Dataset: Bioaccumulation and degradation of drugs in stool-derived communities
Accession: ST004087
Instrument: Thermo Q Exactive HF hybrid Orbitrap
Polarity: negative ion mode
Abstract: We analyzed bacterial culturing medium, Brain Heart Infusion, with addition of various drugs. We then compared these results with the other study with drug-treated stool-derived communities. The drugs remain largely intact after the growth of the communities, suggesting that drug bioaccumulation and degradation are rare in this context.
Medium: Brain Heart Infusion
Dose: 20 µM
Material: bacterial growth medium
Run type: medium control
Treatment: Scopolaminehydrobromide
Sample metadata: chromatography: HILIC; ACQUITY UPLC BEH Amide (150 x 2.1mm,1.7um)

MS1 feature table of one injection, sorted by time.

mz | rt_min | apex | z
391.136 | 1.70 | 2.2e5 | -
360.998 | 1.70 | 2.1e5 | -
507.141 | 1.70 | 1.7e5 | -
66.143 | 1.70 | 1.4e5 | -
224.006 | 1.70 | 1.3e5 | -
432.126 | 1.70 | 1.3e5 | -
242.001 | 1.70 | 1.3e5 | -
448.158 | 1.70 | 7.7e5 | 1
339.065 | 1.70 | 6.1e5 | -
92.024 | 1.70 | 4.1e5 | -
371.071 | 1.70 | 2.2e5 | -
375.116 | 1.70 | 2.1e5 | -
617.230 | 1.70 | 1.7e5 | -
379.101 | 1.71 | 1.4e6 | 1
347.073 | 1.71 | 1.0e6 | 1
136.028 | 1.71 | 4.9e5 | -
118.040 | 1.71 | 4.4e5 | -
503.200 | 1.71 | 2.9e5 | -
103.003 | 1.71 | 2.7e5 | -
361.089 | 1.71 | 2.4e5 | -
349.013 | 1.71 | 1.4e5 | -
381.020 | 1.71 | 1.3e5 | -
544.169 | 1.72 | 1.4e6 | 1
68.995 | 1.72 | 1.0e6 | -
322.105 | 1.72 | 8.4e5 | -
518.145 | 1.72 | 6.0e5 | 1
260.114 | 1.72 | 5.2e5 | -
312.201 | 1.72 | 5.0e5 | -
451.067 | 1.72 | 3.8e5 | -
386.132 | 1.72 | 2.7e5 | -
234.956 | 1.72 | 2.0e5 | -
181.036 | 1.72 | 1.9e5 | -
493.125 | 1.72 | 1.8e5 | -
173.925 | 1.72 | 1.7e5 | -
291.083 | 1.72 | 1.7e5 | -
572.258 | 1.72 | 1.5e5 | -
117.018 | 1.73 | 1.1e6 | -
354.105 | 1.73 | 4.2e5 | -
245.114 | 1.73 | 3.6e5 | -
370.101 | 1.73 | 3.2e5 | -
